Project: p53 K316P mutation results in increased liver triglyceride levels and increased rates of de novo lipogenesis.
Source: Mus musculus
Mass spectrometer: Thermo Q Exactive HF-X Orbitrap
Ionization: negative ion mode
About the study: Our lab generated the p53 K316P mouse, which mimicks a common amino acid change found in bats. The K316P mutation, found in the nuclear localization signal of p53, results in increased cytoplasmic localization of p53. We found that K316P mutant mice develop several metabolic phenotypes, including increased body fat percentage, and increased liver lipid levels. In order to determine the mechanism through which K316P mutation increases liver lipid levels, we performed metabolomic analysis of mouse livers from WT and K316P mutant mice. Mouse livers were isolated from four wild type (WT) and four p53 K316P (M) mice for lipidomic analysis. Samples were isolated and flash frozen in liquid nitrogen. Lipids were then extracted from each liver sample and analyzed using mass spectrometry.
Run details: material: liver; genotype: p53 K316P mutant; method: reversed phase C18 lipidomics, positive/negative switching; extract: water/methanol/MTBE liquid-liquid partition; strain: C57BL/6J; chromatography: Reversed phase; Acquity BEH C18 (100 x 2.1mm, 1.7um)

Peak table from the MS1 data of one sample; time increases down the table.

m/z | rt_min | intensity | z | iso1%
925.732 | 13.71 | 3.2e5 | - | -
738.700 | 13.71 | 2.9e5 | - | -
736.488 | 13.71 | 2.1e5 | 2 | 121
302.987 | 13.71 | 1.1e5 | - | -
723.982 | 13.73 | 8.2e5 | - | -
736.720 | 13.73 | 2.2e5 | - | -
763.512 | 13.73 | 2.0e5 | - | -
1167.729 | 13.73 | 1.5e5 | - | -
257.004 | 13.73 | 1.3e5 | - | -
923.736 | 13.75 | 3.2e5 | - | -
257.819 | 13.77 | 1.7e5 | - | -
973.751 | 13.80 | 3.0e5 | - | -
308.998 | 13.80 | 1.4e5 | - | -
307.019 | 13.80 | 1.1e5 | - | -
1169.743 | 13.82 | 9.0e5 | 1 | 55
699.479 | 13.82 | 7.3e5 | 2 | 66
1189.870 | 13.82 | 7.2e5 | 2 | 164
231.932 | 13.82 | 6.4e5 | - | -
1373.950 | 13.82 | 6.3e5 | 1 | 92
947.735 | 13.82 | 4.3e5 | - | -
1163.855 | 13.82 | 3.0e5 | 2 | 187
281.249 | 13.82 | 2.9e5 | - | -
843.064 | 13.82 | 1.7e5 | - | -
268.985 | 13.82 | 1.5e5 | - | -
396.991 | 13.82 | 1.3e5 | - | -
221.842 | 13.82 | 1.1e5 | - | -
710.974 | 13.82 | 1.1e5 | - | -
245.004 | 13.82 | 1.1e5 | - | -
1550.914 | 13.84 | 4.4e5 | 1 | 63
863.548 | 13.84 | 3.8e5 | - | -
751.510 | 13.84 | 3.5e5 | 2 | 61
1458.005 | 13.84 | 2.6e5 | 1 | 82
1151.854 | 13.84 | 2.6e5 | 2 | 121
370.995 | 13.84 | 1.6e5 | - | -
416.998 | 13.84 | 1.5e5 | - | -
497.005 | 13.84 | 1.4e5 | - | -
387.026 | 13.84 | 1.4e5 | - | -
449.004 | 13.84 | 1.4e5 | - | -
283.001 | 13.84 | 1.4e5 | - | -
437.023 | 13.84 | 1.2e5 | - | -
447.008 | 13.84 | 1.2e5 | - | -
361.010 | 13.84 | 1.1e5 | - | -
218.723 | 13.87 | 4.6e5 | - | -
1465.957 | 13.87 | 3.8e5 | - | -
849.701 | 13.87 | 2.7e5 | - | -
1463.933 | 13.87 | 2.6e5 | 1 | 112
373.011 | 13.87 | 1.7e5 | - | -
453.017 | 13.87 | 1.7e5 | - | -
469.010 | 13.87 | 1.2e5 | - | -
500.041 | 13.87 | 1.1e5 | - | -
1489.949 | 13.89 | 9.0e5 | 1 | 94
1515.956 | 13.89 | 7.5e5 | 1 | 107
1567.981 | 13.89 | 4.8e5 | 1 | 106
1526.006 | 13.89 | 3.9e5 | 1 | 114
1557.938 | 13.89 | 2.9e5 | 1 | 94
1533.936 | 13.89 | 2.7e5 | - | -
498.042 | 13.89 | 1.8e5 | - | -
764.523 | 13.89 | 1.7e5 | - | -
286.993 | 13.89 | 1.6e5 | - | -
463.001 | 13.89 | 1.6e5 | - | -
445.011 | 13.89 | 1.5e5 | - | -
411.007 | 13.89 | 1.5e5 | - | -
248.996 | 13.89 | 1.5e5 | - | -
354.981 | 13.89 | 1.4e5 | - | -
298.993 | 13.89 | 1.3e5 | - | -
331.000 | 13.89 | 1.2e5 | - | -
750.735 | 13.91 | 3.7e5 | - | -
752.715 | 13.91 | 2.5e5 | - | -
885.903 | 13.91 | 1.8e5 | - | -
439.001 | 13.91 | 1.5e5 | - | -
511.020 | 13.91 | 1.4e5 | - | -
537.018 | 13.91 | 1.4e5 | - | -
432.992 | 13.91 | 1.3e5 | - | -
240.989 | 13.91 | 1.3e5 | - | -
493.011 | 13.91 | 1.2e5 | - | -
521.531 | 13.91 | 1.1e5 | - | -
427.001 | 13.91 | 8.9e4 | - | -
1799.115 | 13.93 | 4.6e5 | 1 | 120
862.612 | 13.93 | 4.0e5 | 1 | 42
377.086 | 13.93 | 2.8e5 | - | -
326.188 | 13.93 | 2.0e5 | - | -
1119.905 | 13.93 | 1.7e5 | - | -
457.011 | 13.93 | 1.3e5 | - | -
401.004 | 13.93 | 1.3e5 | - | -
551.034 | 13.93 | 1.2e5 | - | -
496.100 | 13.93 | 1.1e5 | - | -
886.554 | 13.93 | 1.1e5 | - | -
397.010 | 13.93 | 1.1e5 | - | -
332.998 | 13.96 | 1.8e5 | - | -
236.996 | 13.96 | 1.7e5 | - | -
436.985 | 13.96 | 1.3e5 | - | -
711.981 | 13.96 | 1.2e5 | - | -
385.010 | 13.96 | 1.1e5 | - | -
464.998 | 13.96 | 1.1e5 | - | -
244.984 | 13.96 | 1.0e5 | - | -
1466.016 | 13.98 | 5.6e5 | 1 | 85
1439.998 | 13.98 | 3.7e5 | 1 | 109
1413.981 | 13.98 | 3.4e5 | 1 | 94
461.024 | 13.98 | 1.0e5 | - | -
282.981 | 13.98 | 1.0e5 | - | -
448.986 | 13.98 | 9.0e4 | - | -
279.233 | 13.98 | 7.8e4 | - | -
296.997 | 14.00 | 1.1e5 | - | -
360.991 | 14.00 | 1.1e5 | - | -
533.043 | 14.00 | 1.1e5 | - | -
515.014 | 14.00 | 9.1e4 | - | -
770.078 | 14.00 | 8.3e4 | - | -
412.986 | 14.00 | 7.9e4 | - | -
733.004 | 14.02 | 1.3e5 | - | -
321.016 | 14.02 | 9.4e4 | - | -
484.986 | 14.02 | 8.9e4 | - | -
242.986 | 14.05 | 1.8e5 | - | -
583.040 | 14.05 | 1.4e5 | - | -
451.019 | 14.05 | 1.1e5 | - | -
864.549 | 14.05 | 9.8e4 | - | -
312.991 | 14.05 | 9.3e4 | - | -
493.030 | 14.05 | 8.3e4 | - | -
925.753 | 14.07 | 9.4e5 | 1 | 69
1002.851 | 14.07 | 4.0e5 | 1 | 101
249.978 | 14.07 | 1.8e5 | - | -
711.479 | 14.07 | 1.1e5 | - | -
1141.366 | 14.09 | 2.4e5 | 2 | 84
302.987 | 14.09 | 1.2e5 | - | -
473.023 | 14.09 | 9.8e4 | - | -
460.986 | 14.09 | 9.8e4 | - | -
341.109 | 14.12 | 7.7e5 | 1 | 19
740.013 | 14.12 | 5.7e5 | 2 | 71
977.840 | 14.12 | 3.5e5 | - | -
975.767 | 14.12 | 3.1e5 | 1 | 51
1166.373 | 14.12 | 2.8e5 | 2 | 109
1145.741 | 14.12 | 2.6e5 | 1 | 68
1375.965 | 14.12 | 2.1e5 | 1 | 81
451.001 | 14.12 | 2.0e5 | - | -
535.547 | 14.12 | 1.7e5 | - | -
1179.381 | 14.12 | 1.5e5 | 1 | 100
752.519 | 14.12 | 1.5e5 | 2 | 130
338.988 | 14.12 | 1.2e5 | - | -
456.993 | 14.12 | 9.0e4 | - | -
287.012 | 14.12 | 8.1e4 | - | -
509.043 | 14.12 | 8.0e4 | - | -
949.752 | 14.14 | 5.1e5 | 1 | 65
976.835 | 14.14 | 3.4e5 | - | -
1153.870 | 14.14 | 2.7e5 | 2 | 112
387.116 | 14.14 | 1.8e5 | - | -
219.845 | 14.14 | 1.4e5 | - | -
425.004 | 14.14 | 1.2e5 | - | -
454.995 | 14.14 | 1.2e5 | - | -
409.011 | 14.14 | 1.2e5 | - | -
1153.365 | 14.14 | 1.1e5 | - | -
257.819 | 14.14 | 1.0e5 | - | -
444.992 | 14.14 | 1.0e5 | - | -
317.003 | 14.14 | 1.0e5 | - | -
329.004 | 14.14 | 9.8e4 | - | -
259.001 | 14.14 | 9.7e4 | - | -
335.013 | 14.14 | 7.9e4 | - | -
401.022 | 14.14 | 7.2e4 | - | -
863.510 | 14.16 | 3.2e5 | - | -
1506.042 | 14.16 | 3.2e5 | 1 | 89
1466.967 | 14.16 | 1.5e5 | - | -
507.008 | 14.16 | 1.3e5 | - | -
459.027 | 14.16 | 1.3e5 | - | -
491.014 | 14.16 | 1.1e5 | - | -
449.023 | 14.16 | 1.1e5 | - | -
1666.958 | 14.16 | 9.4e4 | - | -
439.019 | 14.16 | 9.1e4 | - | -
539.014 | 14.16 | 8.9e4 | - | -
524.998 | 14.16 | 8.5e4 | - | -
232.984 | 14.16 | 7.1e4 | - | -
218.729 | 14.16 | 7.0e4 | - | -
310.993 | 14.16 | 6.3e4 | - | -
1503.012 | 14.18 | 2.9e5 | - | -
391.001 | 14.18 | 1.9e5 | - | -
433.010 | 14.18 | 1.4e5 | - | -
437.023 | 14.18 | 1.4e5 | - | -
415.001 | 14.18 | 1.4e5 | - | -
406.995 | 14.18 | 1.2e5 | - | -
442.995 | 14.18 | 1.1e5 | - | -
512.998 | 14.18 | 1.1e5 | - | -
487.001 | 14.18 | 1.0e5 | - | -
495.027 | 14.18 | 9.8e4 | - | -
359.013 | 14.18 | 9.7e4 | - | -
1491.953 | 14.21 | 1.9e5 | - | -
1517.966 | 14.21 | 1.8e5 | - | -
1801.124 | 14.21 | 1.6e5 | - | -
835.534 | 14.21 | 1.4e5 | - | -
291.007 | 14.21 | 1.4e5 | - | -
377.086 | 14.21 | 1.2e5 | - | -
1217.834 | 14.21 | 1.2e5 | - | -
257.004 | 14.21 | 1.1e5 | - | -
419.013 | 14.21 | 1.1e5 | - | -
565.011 | 14.21 | 1.0e5 | - | -
463.040 | 14.21 | 1.0e5 | - | -
214.993 | 14.21 | 7.6e4 | - | -
1121.922 | 14.23 | 6.3e5 | 1 | 57
1061.902 | 14.23 | 1.9e5 | - | -
247.000 | 14.23 | 1.7e5 | - | -
1028.828 | 14.23 | 1.5e5 | - | -
469.029 | 14.23 | 1.4e5 | - | -
409.311 | 14.23 | 1.3e5 | - | -
331.021 | 14.23 | 1.3e5 | - | -
